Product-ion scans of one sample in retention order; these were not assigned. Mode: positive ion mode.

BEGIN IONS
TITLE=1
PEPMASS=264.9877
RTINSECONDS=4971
221.992 9
222.976 100
223.978 52
224.979 18
247.972 5
264.987 79
END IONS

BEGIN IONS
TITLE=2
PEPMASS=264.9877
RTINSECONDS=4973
135.140 7
165.156 8
181.162 17
205.000 12
207.157 21
219.127 11
223.094 9
246.222 12
247.278 100
248.071 10
END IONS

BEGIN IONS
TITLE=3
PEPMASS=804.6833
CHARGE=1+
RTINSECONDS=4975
184.034 100
185.103 9
185.993 4
566.540 5
591.467 10
744.484 4
745.483 9
784.608 4
786.711 9
787.723 9
END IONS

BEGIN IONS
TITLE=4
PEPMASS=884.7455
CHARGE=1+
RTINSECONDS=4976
183.987 100
599.569 12
601.688 12
602.678 11
799.649 16
824.052 17
825.944 13
848.453 11
866.247 11
867.067 40
END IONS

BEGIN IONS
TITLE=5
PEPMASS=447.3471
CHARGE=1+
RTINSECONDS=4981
99.088 9
141.071 59
289.141 100
307.119 34
387.153 4
389.128 5
429.274 13
END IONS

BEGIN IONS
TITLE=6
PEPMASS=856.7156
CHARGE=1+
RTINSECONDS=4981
183.953 100
END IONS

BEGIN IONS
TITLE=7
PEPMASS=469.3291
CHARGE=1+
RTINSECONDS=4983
213.150 16
329.199 93
330.199 16
358.937 41
409.292 100
410.357 17
411.212 19
450.724 17
451.423 55
452.339 38
END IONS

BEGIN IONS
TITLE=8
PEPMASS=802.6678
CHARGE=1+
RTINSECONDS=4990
183.963 100
784.581 14
785.440 5
END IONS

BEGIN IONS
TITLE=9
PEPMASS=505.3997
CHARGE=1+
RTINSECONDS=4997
420.285 14
429.336 11
431.438 11
445.211 62
446.158 16
447.294 61
469.438 10
487.377 100
488.323 45
496.903 28
END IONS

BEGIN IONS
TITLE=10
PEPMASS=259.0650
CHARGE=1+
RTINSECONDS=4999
159.106 13
171.076 17
174.958 14
199.066 56
201.124 20
203.125 18
213.164 11
216.906 41
241.132 100
242.179 62
END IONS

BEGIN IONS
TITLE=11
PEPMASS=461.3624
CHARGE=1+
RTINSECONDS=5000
141.182 8
289.057 15
303.222 15
401.261 21
402.181 7
403.268 16
443.405 31
444.318 14
459.254 10
461.362 100
END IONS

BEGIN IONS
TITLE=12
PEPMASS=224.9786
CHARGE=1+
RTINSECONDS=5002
97.054 15
124.145 11
138.038 8
141.083 9
151.148 26
167.099 10
193.096 25
197.135 37
207.129 100
208.197 38
END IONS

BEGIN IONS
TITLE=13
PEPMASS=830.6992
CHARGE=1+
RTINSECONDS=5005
184.003 100
END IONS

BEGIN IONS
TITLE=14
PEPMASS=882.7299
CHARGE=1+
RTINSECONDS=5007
183.999 100
504.324 11
599.811 11
626.417 13
822.508 25
823.703 87
824.951 10
864.581 24
865.726 8
874.338 9
END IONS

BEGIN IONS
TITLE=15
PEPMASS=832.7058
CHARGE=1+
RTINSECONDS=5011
183.979 94
185.061 22
576.441 10
677.637 7
745.468 10
773.704 11
789.443 12
814.494 20
815.526 17
832.708 100
END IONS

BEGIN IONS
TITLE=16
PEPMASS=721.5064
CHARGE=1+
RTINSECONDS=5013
184.044 100
482.439 8
641.581 7
661.216 31
662.053 10
663.325 13
677.176 10
678.485 7
703.359 60
704.614 18
END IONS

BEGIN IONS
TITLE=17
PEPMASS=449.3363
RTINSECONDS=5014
290.199 15
291.174 18
339.214 12
389.102 80
390.902 84
403.249 11
406.257 15
413.235 14
431.368 100
432.280 29
END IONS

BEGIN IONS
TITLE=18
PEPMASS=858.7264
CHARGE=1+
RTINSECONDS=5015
183.946 100
185.077 10
798.615 6
840.700 16
841.724 14
END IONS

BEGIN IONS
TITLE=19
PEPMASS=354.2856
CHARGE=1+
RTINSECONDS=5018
103.066 75
168.044 9
175.124 85
242.269 9
267.043 33
294.135 38
308.383 12
319.317 23
336.296 100
337.267 63
END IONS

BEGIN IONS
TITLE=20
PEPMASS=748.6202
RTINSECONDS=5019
183.983 100
185.055 10
364.255 7
663.006 7
688.252 16
690.049 7
729.958 9
730.767 20
731.591 8
739.736 7
END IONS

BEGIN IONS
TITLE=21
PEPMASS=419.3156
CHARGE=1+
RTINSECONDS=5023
85.078 7
127.059 60
148.990 14
275.129 100
293.173 37
359.182 18
361.200 9
401.252 49
402.230 14
419.321 61
END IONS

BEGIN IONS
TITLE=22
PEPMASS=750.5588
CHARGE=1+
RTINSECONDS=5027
184.073 100
185.077 24
186.077 8
387.288 6
398.994 16
399.997 12
400.997 31
END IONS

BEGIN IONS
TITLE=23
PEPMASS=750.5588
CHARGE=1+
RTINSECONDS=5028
184.082 97
390.302 29
689.848 41
690.692 48
692.010 100
692.869 51
707.735 55
731.708 41
732.590 99
733.423 64
END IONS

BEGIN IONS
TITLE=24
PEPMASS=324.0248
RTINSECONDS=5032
222.976 40
264.003 40
264.987 100
END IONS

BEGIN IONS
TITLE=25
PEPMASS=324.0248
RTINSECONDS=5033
178.135 5
212.073 5
263.914 100
265.044 63
268.149 6
282.005 4
288.102 5
305.212 22
306.126 24
307.047 8
END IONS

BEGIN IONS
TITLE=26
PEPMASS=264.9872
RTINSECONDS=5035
221.992 9
222.976 100
223.978 64
224.979 26
247.972 5
264.987 76
END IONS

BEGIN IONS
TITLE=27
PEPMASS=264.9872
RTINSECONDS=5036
149.146 6
181.067 8
205.108 21
206.167 11
207.119 8
222.093 7
223.154 9
229.242 9
246.112 9
247.215 100
END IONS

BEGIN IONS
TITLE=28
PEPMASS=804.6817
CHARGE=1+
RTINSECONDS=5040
183.965 100
184.861 5
548.347 4
591.408 6
768.499 4
786.591 15
787.676 9
END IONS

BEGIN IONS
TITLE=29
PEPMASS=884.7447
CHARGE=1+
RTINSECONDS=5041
184.039 100
602.507 11
699.430 16
799.651 9
824.510 10
825.495 17
841.914 8
866.258 15
866.928 26
867.751 18
END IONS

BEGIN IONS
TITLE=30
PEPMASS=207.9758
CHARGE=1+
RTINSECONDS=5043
145.020 18
162.160 26
166.016 90
172.122 12
180.126 33
189.019 11
190.033 100
191.048 45
193.117 42
END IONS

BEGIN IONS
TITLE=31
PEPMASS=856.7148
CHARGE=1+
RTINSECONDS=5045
183.973 100
END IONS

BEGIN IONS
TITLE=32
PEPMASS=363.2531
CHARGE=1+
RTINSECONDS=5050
99.099 20
148.949 13
247.080 67
265.123 16
302.958 100
304.131 12
304.964 53
327.313 16
345.172 73
346.208 17
END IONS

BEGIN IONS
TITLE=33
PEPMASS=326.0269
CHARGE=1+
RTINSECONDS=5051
223.978 6
224.979 33
266.005 43
266.989 100
END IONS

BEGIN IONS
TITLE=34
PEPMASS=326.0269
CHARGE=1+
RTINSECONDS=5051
265.042 7
265.963 100
266.917 35
284.178 5
307.270 7
308.273 11
309.207 5
END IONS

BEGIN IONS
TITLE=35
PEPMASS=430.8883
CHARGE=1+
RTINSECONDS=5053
208.906 9
211.013 5
318.923 50
320.910 100
413.306 4
END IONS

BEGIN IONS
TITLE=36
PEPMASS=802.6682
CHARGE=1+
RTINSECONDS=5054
184.058 100
784.762 18
785.686 4
END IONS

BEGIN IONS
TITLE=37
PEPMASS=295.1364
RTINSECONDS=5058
209.106 6
221.240 9
235.086 34
237.096 24
249.280 20
253.167 10
259.327 8
267.250 11
277.279 100
278.233 15
END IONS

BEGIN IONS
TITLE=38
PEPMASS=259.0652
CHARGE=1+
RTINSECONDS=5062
151.105 8
157.029 9
199.105 48
203.208 7
215.050 16
217.094 51
223.151 10
231.286 27
241.121 100
242.130 23
END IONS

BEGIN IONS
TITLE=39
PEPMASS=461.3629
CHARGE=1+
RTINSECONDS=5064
141.176 18
155.081 22
289.108 45
303.057 23
401.181 55
403.193 75
405.104 14
425.297 15
443.400 100
444.285 37
END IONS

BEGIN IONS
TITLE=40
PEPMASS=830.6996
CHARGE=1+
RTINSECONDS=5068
184.018 100
812.474 6
END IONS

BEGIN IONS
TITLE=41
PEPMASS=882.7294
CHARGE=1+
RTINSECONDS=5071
183.966 100
626.301 14
797.609 16
821.669 11
822.735 26
823.687 67
824.637 6
838.352 12
864.608 18
865.593 18
END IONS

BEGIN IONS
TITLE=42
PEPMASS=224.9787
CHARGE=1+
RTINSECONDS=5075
105.102 9
140.090 6
151.047 4
168.115 7
178.853 10
183.069 19
187.148 9
189.150 17
207.089 100
END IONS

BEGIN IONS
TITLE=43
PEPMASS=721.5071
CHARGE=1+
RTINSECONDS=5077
183.978 100
185.119 12
595.484 16
647.519 11
661.259 34
662.804 17
689.536 11
702.818 16
703.569 62
712.449 12
END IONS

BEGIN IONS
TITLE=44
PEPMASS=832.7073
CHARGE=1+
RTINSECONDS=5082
184.064 100
185.080 27
647.624 9
688.233 9
745.577 14
772.372 9
773.699 9
774.597 11
814.928 20
815.604 11
END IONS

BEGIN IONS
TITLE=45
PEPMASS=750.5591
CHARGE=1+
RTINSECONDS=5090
184.073 100
185.077 21
186.077 10
207.964 5
387.290 6
398.993 16
399.997 9
400.996 32
END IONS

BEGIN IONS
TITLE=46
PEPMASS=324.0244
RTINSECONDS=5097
263.944 100
265.049 36
266.209 5
268.206 6
281.228 4
305.294 12
306.259 25
END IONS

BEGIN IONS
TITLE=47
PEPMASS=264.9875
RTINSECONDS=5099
221.992 9
222.976 100
223.978 52
224.978 18
247.972 4
264.987 77
END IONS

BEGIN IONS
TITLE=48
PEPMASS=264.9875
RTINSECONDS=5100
167.155 9
181.100 9
204.177 10
207.170 19
219.142 13
223.211 9
229.135 13
246.201 20
247.155 100
248.052 13
END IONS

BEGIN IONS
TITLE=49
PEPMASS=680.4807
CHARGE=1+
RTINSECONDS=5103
584.339 25
595.290 39
620.531 40
622.092 55
624.449 60
637.097 38
644.493 35
658.553 36
662.431 100
663.561 88
END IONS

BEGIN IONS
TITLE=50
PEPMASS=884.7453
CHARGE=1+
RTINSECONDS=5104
183.992 100
626.710 6
698.243 7
766.713 5
799.671 12
824.479 25
825.826 6
851.257 6
866.932 27
867.881 6
END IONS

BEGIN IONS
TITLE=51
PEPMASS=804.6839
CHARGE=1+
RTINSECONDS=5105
184.002 100
591.436 8
663.533 4
744.608 8
745.652 9
761.452 7
762.182 4
769.591 4
786.697 12
787.557 22
END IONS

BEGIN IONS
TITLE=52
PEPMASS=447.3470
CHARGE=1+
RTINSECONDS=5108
99.138 11
141.082 61
289.114 100
307.242 35
387.236 5
389.074 4
429.441 9
END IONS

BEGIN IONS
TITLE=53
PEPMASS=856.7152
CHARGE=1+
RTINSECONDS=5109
183.962 100
839.270 5
END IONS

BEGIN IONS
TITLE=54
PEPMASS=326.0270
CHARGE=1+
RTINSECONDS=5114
223.978 7
224.979 31
266.005 41
266.989 100
END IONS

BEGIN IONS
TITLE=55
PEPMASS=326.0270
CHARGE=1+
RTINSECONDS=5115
264.923 9
265.917 100
266.917 36
307.196 5
308.196 11
END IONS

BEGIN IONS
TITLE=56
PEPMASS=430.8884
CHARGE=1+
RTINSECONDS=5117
208.888 10
210.904 7
318.888 54
320.912 100
413.271 5
END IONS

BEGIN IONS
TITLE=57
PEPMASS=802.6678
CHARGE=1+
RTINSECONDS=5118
183.979 100
545.465 6
560.474 5
742.698 8
759.620 9
784.803 8
END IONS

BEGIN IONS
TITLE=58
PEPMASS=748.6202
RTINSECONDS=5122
183.970 100
185.038 9
607.671 8
688.066 12
689.025 9
690.127 12
716.778 6
729.635 7
730.745 33
731.638 8
END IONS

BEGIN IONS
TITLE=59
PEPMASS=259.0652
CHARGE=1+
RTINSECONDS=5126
156.990 11
173.040 13
175.190 8
199.108 45
213.080 12
216.972 34
231.256 19
240.232 14
241.078 100
242.103 35
END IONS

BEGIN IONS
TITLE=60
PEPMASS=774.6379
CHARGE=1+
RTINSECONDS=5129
184.000 100
714.500 4
756.458 9
757.630 5
END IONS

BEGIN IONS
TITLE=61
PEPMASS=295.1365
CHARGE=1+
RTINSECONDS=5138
95.085 99
109.101 98
123.081 79
123.117 73
138.000 84
149.132 74
178.973 76
207.099 92
224.979 100
277.192 95
END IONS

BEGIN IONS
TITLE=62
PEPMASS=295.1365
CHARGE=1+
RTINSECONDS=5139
179.085 12
207.177 13
235.126 25
237.052 18
239.093 8
249.238 12
253.116 17
259.264 15
277.263 100
278.239 13
END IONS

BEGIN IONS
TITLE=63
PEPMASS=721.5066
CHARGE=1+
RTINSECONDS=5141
183.978 100
515.390 14
533.377 14
595.539 21
661.467 52
663.340 20
685.314 17
689.536 13
703.344 62
704.424 21
END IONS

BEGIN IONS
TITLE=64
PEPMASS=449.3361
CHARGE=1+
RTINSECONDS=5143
290.197 12
361.326 12
389.156 37
390.053 18
391.048 32
406.271 13
413.351 13
431.402 100
432.354 22
440.690 14
END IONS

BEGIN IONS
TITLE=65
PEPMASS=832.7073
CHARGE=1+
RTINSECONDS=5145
184.029 100
185.144 12
355.155 15
548.486 5
725.543 6
772.785 12
773.671 8
774.994 8
814.516 5
815.640 17
END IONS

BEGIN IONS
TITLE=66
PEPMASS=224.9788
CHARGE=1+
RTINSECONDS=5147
110.086 55
154.104 33
165.150 74
166.095 45
171.203 35
179.212 57
181.092 63
182.085 52
207.132 63
208.216 100
END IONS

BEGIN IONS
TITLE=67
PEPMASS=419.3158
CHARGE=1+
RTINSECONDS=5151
85.058 6
127.088 56
149.006 15
275.079 100
293.209 36
359.093 20
361.137 10
363.278 7
401.238 50
402.249 18
END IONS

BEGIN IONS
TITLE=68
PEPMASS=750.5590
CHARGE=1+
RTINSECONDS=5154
184.073 100
185.077 18
186.077 7
398.995 14
399.995 10
400.996 25
END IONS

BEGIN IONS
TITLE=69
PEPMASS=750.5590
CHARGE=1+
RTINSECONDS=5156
184.029 64
390.186 15
689.695 17
690.461 38
691.935 38
692.646 16
706.521 18
707.631 30
732.341 100
733.617 18
END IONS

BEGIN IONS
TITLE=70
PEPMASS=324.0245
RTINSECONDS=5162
239.055 5
263.971 100
264.970 47
266.061 4
282.116 9
305.374 10
306.099 21
307.117 10
END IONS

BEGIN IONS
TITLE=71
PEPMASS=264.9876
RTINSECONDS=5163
221.992 9
222.976 100
223.978 52
224.979 18
247.972 4
264.987 81
END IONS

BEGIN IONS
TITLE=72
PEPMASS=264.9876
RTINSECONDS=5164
177.156 15
181.098 9
203.182 12
205.093 25
207.035 24
219.221 13
223.120 11
229.121 24
246.169 27
247.170 100
END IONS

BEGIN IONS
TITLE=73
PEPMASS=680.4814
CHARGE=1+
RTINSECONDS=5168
584.213 21
595.143 20
616.811 15
620.078 21
620.886 37
622.362 20
624.402 62
640.994 12
662.418 100
663.427 58
END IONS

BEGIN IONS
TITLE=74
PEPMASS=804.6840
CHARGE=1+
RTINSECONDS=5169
184.065 100
185.071 7
474.566 5
591.558 15
744.959 11
745.649 7
748.712 6
761.332 5
786.498 14
787.598 7
END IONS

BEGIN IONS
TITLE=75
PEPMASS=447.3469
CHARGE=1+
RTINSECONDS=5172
85.102 10
99.088 13
141.079 57
149.067 6
289.056 100
307.198 38
387.193 5
429.364 13
430.268 5
END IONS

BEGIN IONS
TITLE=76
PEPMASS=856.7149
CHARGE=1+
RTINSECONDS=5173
183.988 100
838.716 4
END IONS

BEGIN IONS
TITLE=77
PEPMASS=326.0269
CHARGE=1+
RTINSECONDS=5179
233.263 4
264.906 6
265.954 100
267.054 38
307.136 4
308.130 10
END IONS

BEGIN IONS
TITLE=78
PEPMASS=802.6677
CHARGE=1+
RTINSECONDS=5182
183.994 100
559.367 4
739.145 4
740.678 4
742.502 6
759.561 4
766.609 6
784.775 12
END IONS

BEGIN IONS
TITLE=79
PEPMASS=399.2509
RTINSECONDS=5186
199.031 13
255.093 6
267.214 5
299.130 100
315.226 6
339.194 14
340.056 5
356.370 4
357.226 10
381.205 18
END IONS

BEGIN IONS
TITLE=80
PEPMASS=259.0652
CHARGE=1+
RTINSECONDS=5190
157.043 14
175.190 21
198.128 12
199.186 16
199.991 10
215.123 15
216.943 41
241.157 100
242.246 21
243.076 14
END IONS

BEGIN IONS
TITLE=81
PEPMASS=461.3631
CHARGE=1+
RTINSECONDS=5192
155.125 21
289.187 19
303.179 47
377.164 21
401.121 56
402.282 26
403.210 41
443.399 100
444.434 44
452.705 24
END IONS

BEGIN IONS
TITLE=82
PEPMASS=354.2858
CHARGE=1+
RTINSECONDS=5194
103.035 100
175.101 89
267.092 29
269.190 10
294.098 47
295.007 13
296.257 8
312.150 9
336.317 66
337.347 80
END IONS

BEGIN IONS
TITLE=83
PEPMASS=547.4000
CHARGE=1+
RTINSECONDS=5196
133.086 10
193.013 16
207.966 4
305.138 100
END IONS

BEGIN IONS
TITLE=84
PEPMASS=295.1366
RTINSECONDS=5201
207.036 9
233.130 8
235.033 36
237.089 17
249.158 19
252.019 11
253.132 11
263.186 11
277.121 100
278.110 16
END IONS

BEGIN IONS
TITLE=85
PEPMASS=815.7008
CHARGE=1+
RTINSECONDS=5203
183.946 46
559.518 8
573.512 6
587.742 4
755.507 16
756.913 7
769.704 4
797.516 22
798.518 13
815.708 100
END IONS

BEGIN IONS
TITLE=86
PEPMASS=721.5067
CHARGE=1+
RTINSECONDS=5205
184.047 100
533.474 9
595.313 14
633.570 9
647.592 9
658.393 13
661.216 48
663.242 13
703.290 67
704.478 18
END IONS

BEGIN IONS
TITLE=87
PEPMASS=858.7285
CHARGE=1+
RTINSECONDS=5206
183.977 100
184.957 5
798.510 6
799.622 5
840.335 6
841.455 19
842.471 5
858.728 40
END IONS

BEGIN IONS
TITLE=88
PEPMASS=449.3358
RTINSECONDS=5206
179.026 40
192.083 21
204.015 21
223.992 22
224.978 43
266.008 24
266.986 100
267.007 40
304.942 36
431.445 22
END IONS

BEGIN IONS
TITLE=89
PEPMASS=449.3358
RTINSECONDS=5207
290.090 23
291.113 14
335.209 12
389.090 69
390.363 17
391.101 44
392.138 12
413.233 15
431.263 100
432.198 33
END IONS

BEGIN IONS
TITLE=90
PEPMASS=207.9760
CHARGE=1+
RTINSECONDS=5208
70.100 16
126.005 21
148.085 18
151.199 20
152.106 16
167.116 66
189.139 86
190.198 23
191.112 100
193.019 32
END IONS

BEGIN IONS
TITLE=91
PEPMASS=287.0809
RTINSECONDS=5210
105.073 5
177.073 100
199.094 6
225.027 5
227.155 15
241.130 11
244.144 5
245.131 7
269.179 37
270.266 9
END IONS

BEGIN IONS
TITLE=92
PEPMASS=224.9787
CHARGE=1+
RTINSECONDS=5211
100.074 46
154.912 45
182.207 100
183.018 84
END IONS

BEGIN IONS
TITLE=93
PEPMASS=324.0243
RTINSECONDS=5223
221.114 5
263.976 100
265.031 51
266.166 6
268.281 5
282.162 7
305.314 8
306.198 22
307.092 6
END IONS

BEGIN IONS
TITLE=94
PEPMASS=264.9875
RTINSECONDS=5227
221.992 9
222.976 100
223.978 53
224.979 17
247.972 4
264.987 77
END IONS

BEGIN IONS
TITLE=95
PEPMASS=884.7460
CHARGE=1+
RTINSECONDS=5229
184.116 100
627.472 8
784.759 5
799.741 7
824.561 21
825.932 7
841.106 5
854.276 7
866.767 29
867.669 12
END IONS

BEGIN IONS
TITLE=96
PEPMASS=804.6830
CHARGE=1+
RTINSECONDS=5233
183.997 100
185.059 6
538.399 5
550.416 8
591.375 18
663.421 5
744.678 12
761.909 6
786.509 25
787.520 11
END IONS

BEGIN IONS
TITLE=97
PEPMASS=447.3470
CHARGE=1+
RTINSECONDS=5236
85.078 8
99.081 11
141.062 61
149.041 4
289.196 100
307.124 22
387.137 6
389.073 6
431.243 4
END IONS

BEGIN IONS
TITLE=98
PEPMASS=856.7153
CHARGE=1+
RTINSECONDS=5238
184.018 100
592.672 5
797.587 4
838.866 7
END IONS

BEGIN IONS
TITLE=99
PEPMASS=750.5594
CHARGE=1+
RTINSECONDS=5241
184.073 100
185.077 19
186.078 6
316.904 4
387.289 7
398.994 14
399.995 10
400.997 29
END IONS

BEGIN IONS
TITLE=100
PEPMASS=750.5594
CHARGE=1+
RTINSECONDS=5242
183.992 28
390.211 16
689.812 15
690.875 14
692.098 30
706.458 10
707.534 16
732.324 50
733.358 12
750.552 100
END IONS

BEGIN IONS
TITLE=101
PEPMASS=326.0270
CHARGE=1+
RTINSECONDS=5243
264.877 5
265.999 100
266.988 35
307.254 8
308.237 7
END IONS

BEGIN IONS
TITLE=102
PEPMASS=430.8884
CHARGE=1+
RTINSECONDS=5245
208.933 10
210.935 6
318.918 48
320.889 100
413.346 5
END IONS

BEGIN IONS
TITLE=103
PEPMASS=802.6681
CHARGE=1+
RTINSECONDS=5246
184.006 100
574.621 5
721.325 5
742.888 5
759.580 5
784.738 7
785.701 12
END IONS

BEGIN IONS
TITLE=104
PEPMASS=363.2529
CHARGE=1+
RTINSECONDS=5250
99.069 12
149.037 14
195.146 10
247.152 69
302.930 100
305.034 43
307.138 11
321.137 16
345.290 67
346.226 14
END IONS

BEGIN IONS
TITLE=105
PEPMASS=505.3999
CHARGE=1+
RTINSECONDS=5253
420.328 10
445.160 65
446.436 12
447.241 45
461.257 16
463.399 11
469.434 10
487.418 100
488.403 46
496.989 34
END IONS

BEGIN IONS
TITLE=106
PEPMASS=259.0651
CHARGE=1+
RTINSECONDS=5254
159.072 27
185.108 18
199.139 16
213.222 23
215.002 37
216.119 18
217.079 60
230.279 21
241.207 100
242.162 56
END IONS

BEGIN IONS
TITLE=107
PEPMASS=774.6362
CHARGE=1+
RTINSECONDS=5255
184.007 100
633.801 5
651.812 4
714.700 6
731.532 10
756.634 14
757.497 6
END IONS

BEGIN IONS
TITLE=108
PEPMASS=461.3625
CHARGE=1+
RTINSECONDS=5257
141.169 28
289.173 23
303.211 40
307.348 21
401.151 47
402.168 28
403.222 39
443.403 100
444.284 51
445.202 23
END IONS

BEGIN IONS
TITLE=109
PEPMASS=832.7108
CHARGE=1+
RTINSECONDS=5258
184.037 100
185.020 14
186.061 12
745.510 12
772.330 29
773.519 16
774.672 26
796.623 14
814.546 31
815.585 16
END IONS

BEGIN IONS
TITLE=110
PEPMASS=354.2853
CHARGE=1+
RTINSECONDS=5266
103.026 100
175.003 60
267.098 47
294.029 33
295.168 20
296.164 21
318.094 23
326.004 18
336.239 97
337.292 86
END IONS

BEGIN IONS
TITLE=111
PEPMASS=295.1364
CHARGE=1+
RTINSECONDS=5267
207.001 9
211.051 7
221.071 9
235.143 22
237.131 22
251.198 9
253.098 13
263.275 10
277.101 100
278.156 23
END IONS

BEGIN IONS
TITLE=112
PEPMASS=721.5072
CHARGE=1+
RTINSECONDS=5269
184.040 100
437.090 9
580.426 9
636.092 9
647.336 9
661.545 30
663.303 27
691.549 11
703.387 65
704.285 19
END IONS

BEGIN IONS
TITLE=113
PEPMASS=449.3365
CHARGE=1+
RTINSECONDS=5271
142.162 12
179.095 9
291.250 12
309.334 13
389.158 39
391.036 33
393.311 11
407.228 10
431.318 100
432.482 36
END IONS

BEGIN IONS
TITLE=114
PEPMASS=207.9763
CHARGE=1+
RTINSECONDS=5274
99.117 30
150.136 37
151.194 58
164.195 54
179.154 26
180.220 76
181.004 23
190.204 100
191.241 72
205.026 67
END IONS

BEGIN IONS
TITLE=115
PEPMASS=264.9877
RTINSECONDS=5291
221.992 8
222.976 100
223.978 47
224.979 14
247.972 4
264.987 81
END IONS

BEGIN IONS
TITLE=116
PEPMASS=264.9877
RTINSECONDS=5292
153.127 9
177.217 8
206.183 6
207.051 8
219.090 13
229.148 11
236.240 9
246.171 8
247.229 100
248.106 7
END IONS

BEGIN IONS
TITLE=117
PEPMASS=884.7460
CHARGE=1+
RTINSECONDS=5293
184.056 100
185.077 7
600.531 6
802.676 7
824.765 20
825.851 14
848.877 7
856.770 6
866.654 23
867.563 12
END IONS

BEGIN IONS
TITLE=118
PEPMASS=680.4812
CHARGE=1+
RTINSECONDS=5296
595.164 24
603.436 11
618.528 12
620.419 26
622.310 23
624.436 19
645.159 12
650.501 19
662.410 100
663.525 60
END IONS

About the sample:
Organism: Homo sapiens
Mass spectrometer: LTQ Orbitrap Velos
Material: cultured lung cells, lipid extract
Method: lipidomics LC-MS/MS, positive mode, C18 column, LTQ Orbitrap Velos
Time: 36 h
Extract: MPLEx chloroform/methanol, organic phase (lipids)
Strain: Calu-3
Treatment: pandemic H1N1 influenza virus (Cal04)
Title: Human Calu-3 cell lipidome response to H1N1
